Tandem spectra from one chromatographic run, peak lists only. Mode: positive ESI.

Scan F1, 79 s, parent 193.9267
M/Z Height
98.0588 204
104.9604 60
107.0502 521
115.9596 76
118.0861 68
132.0045 103
134.9144 101
135.0461 1000
136.0470 60
143.0459 103
148.1135 78
151.0056 144
177.1196 72
178.9192 70

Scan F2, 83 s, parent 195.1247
M/Z Height
81.0331 85
84.9591 167
107.0487 571
116.9349 96
118.9636 133
135.0445 1000
136.0459 85
149.0587 140
153.0650 99
171.9603 115
176.1560 110
178.9209 145
180.9540 99
188.9243 106

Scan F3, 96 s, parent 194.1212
M/Z Height
85.0734 62
90.9026 50
98.9737 48
105.0691 66
107.0492 396
135.0447 1000
136.0488 45
146.0606 69
152.9508 60
158.9529 61
165.0129 49
170.9150 95
170.9619 48
186.9321 139

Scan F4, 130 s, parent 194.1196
M/Z Height
75.9470 65
82.9304 61
84.9587 70
107.0482 583
114.9159 83
118.9279 87
131.9311 90
135.0451 1000
136.9357 79
162.8991 61
170.9165 94
180.9158 81
194.1230 79

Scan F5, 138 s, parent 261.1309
M/Z Height
115.0526 92
122.9999 92
133.0661 116
133.1025 142
153.8900 62
154.9430 47
199.9631 64
208.8856 81
220.0708 137
238.8937 88
256.8703 76
259.1144 90
261.1303 1000

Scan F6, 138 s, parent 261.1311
M/Z Height
84.9580 130
85.0410 93
138.9363 103
141.0242 83
159.9290 117
205.9427 89
209.0007 83
218.0879 128
221.0015 75
226.9676 119
238.8796 77
239.0011 77
252.0508 89
261.1314 1000

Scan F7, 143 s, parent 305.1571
M/Z Height
124.0901 85
136.9332 63
140.9605 72
184.9751 55
187.0323 55
210.8984 63
222.8937 55
230.8537 69
240.8726 66
243.0570 61
249.0185 90
274.8986 62
280.9126 102
305.1577 1000

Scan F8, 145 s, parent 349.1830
M/Z Height
86.0956 126
116.0926 94
140.0679 105
142.9657 129
178.9071 115
180.9253 115
207.9436 112
257.8859 96
267.9445 94
290.0693 108
308.9659 112
309.0144 94
321.9128 119
349.1838 1000

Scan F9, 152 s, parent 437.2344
M/Z Height
131.0547 85
181.1730 87
193.0388 65
228.8730 66
229.0285 69
247.8239 62
265.1323 71
296.8350 63
300.0612 66
303.9186 62
346.8947 175
369.1511 71
410.3676 69
437.2337 1000

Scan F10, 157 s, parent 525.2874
M/Z Height
99.0435 68
170.8564 87
172.0728 64
197.1274 68
219.9253 62
245.0370 79
256.1443 76
297.9565 60
332.8518 60
340.8500 66
342.1635 112
372.8770 60
472.2603 66
525.2869 1000

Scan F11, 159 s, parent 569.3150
M/Z Height
98.9752 102
110.0628 85
123.1146 87
152.9494 104
239.1460 71
309.0385 68
368.1864 73
389.8628 60
399.7568 91
416.9091 77
417.1978 75
434.0644 73
525.9777 81
569.3172 1000

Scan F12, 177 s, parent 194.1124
M/Z Height
79.0575 235
96.9478 139
98.0612 111
107.0480 1000
113.9638 101
132.9245 96
135.0435 998
136.0450 220
153.9392 111
166.1097 109
167.1194 111
168.9298 215
179.0741 99
194.1135 114

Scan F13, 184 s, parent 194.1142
M/Z Height
90.9034 136
98.0596 58
107.0483 951
108.0527 110
131.0751 66
131.9251 89
135.0445 1000
148.0936 72
149.0134 58
149.0568 86
150.9751 72
152.9572 64
155.9719 66
179.0785 66

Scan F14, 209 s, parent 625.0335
M/Z Height
540.0059 101
558.0166 42
622.0280 1000
623.0309 148

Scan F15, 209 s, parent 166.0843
M/Z Height
84.9596 1000
85.9643 154
91.0874 42
103.0517 160
114.0131 88
131.9745 70
132.9977 92
141.9838 100

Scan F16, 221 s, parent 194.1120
M/Z Height
91.0565 58
98.9874 67
107.0493 510
108.0521 54
119.0003 64
132.9270 67
135.0437 1000
136.0905 60
137.0359 48
149.9402 71
155.0377 56
180.9079 52
192.1749 52
194.1149 116

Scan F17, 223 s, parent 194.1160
M/Z Height
105.0692 62
107.0491 396
108.0516 54
111.9289 90
134.8962 57
135.0440 1000
136.0493 76
146.0739 54
147.0513 50
154.9344 63
164.0587 93
164.9275 66
170.9774 53
194.1194 109

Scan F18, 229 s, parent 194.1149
M/Z Height
77.0399 55
98.0613 51
105.0728 137
107.0486 372
107.9289 42
108.0508 58
135.0447 1000
136.9469 50
140.9518 41
150.1037 43
170.8562 56
178.9200 56
186.9339 47
194.1159 132

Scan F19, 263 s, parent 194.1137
M/Z Height
103.0544 67
107.0490 559
108.9130 56
117.0307 67
121.0279 65
127.0803 81
131.9492 65
135.0444 1000
136.0451 106
147.0983 71
160.9193 91
167.9123 70
173.0246 74
190.9656 61

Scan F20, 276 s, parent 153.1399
M/Z Height
85.9465 74
90.9038 78
96.0799 74
97.0731 94
98.9774 64
102.9259 90
110.0092 58
111.0905 88
119.9630 62
125.1142 107
134.9471 115
136.0879 101
151.1349 78
153.1391 1000

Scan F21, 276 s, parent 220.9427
M/Z Height
97.9921 253
101.9786 236
115.0063 236
115.9616 354
117.0686 275
140.9592 292
145.0688 236
164.9759 118
175.9798 180
191.0023 230
207.0318 607
208.0336 281
209.0092 1000
219.0246 236

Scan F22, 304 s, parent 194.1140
M/Z Height
76.9327 69
79.0541 107
84.9611 108
107.0486 531
110.0595 62
112.9329 51
113.9406 65
116.9323 50
121.0062 71
135.0439 1000
135.0821 53
136.0471 156
169.9435 53
184.9295 64

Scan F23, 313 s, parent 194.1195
M/Z Height
83.9304 53
97.9706 44
97.9901 74
107.0495 302
108.0567 137
119.0850 47
133.9314 65
135.0435 1000
135.0677 45
136.0437 66
143.8579 60
148.0727 52
150.0535 68
194.1164 156

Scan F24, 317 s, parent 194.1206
M/Z Height
77.0346 72
84.9636 82
85.9453 48
105.0673 77
107.0524 513
108.9630 73
118.9105 65
123.1204 48
133.0032 79
135.0436 1000
136.0459 118
152.9544 104
153.1415 73
160.9080 72

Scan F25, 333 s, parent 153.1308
M/Z Height
79.0568 406
80.0469 340
84.9589 377
90.9463 481
98.0821 1000
101.9939 509
125.1077 830

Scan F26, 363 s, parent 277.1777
M/Z Height
84.0790 114
119.0459 102
134.0660 161
139.0074 136
140.1073 97
141.9782 102
146.8670 155
147.0455 1000
148.0473 213
156.8884 97
168.9243 141
188.9197 172
215.0726 102
235.8766 97

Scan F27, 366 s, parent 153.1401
M/Z Height
80.9679 150
98.0856 113
110.9765 150
125.1046 55
134.0692 164
134.9287 113
153.1396 1000

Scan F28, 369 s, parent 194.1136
M/Z Height
79.9927 95
85.9441 91
102.9537 91
105.0681 159
107.0492 1000
132.9209 76
135.0443 829
136.0496 112
141.1391 95
149.0676 70
168.9192 41
194.1142 178

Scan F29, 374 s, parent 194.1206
M/Z Height
92.0570 68
95.0489 73
105.0664 108
107.0489 625
107.0965 46
108.0517 122
119.0500 85
126.9703 62
131.9465 58
135.0444 1000
136.0465 181
139.1168 100
190.9893 54

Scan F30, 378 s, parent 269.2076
M/Z Height
80.9482 289
98.9831 422
102.1259 586
133.1016 328
134.0471 375
134.9410 203
164.9263 164
186.2201 1000
187.2302 281
204.1275 547
223.1176 242
253.0989 305
254.2419 195
263.1035 398

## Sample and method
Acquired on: maXis
Sample: run type: blank; method: polar C18 reverse phase, positive ESI, maXis Q-ToF
Title: Human-associated bacteria cultured with bile acids
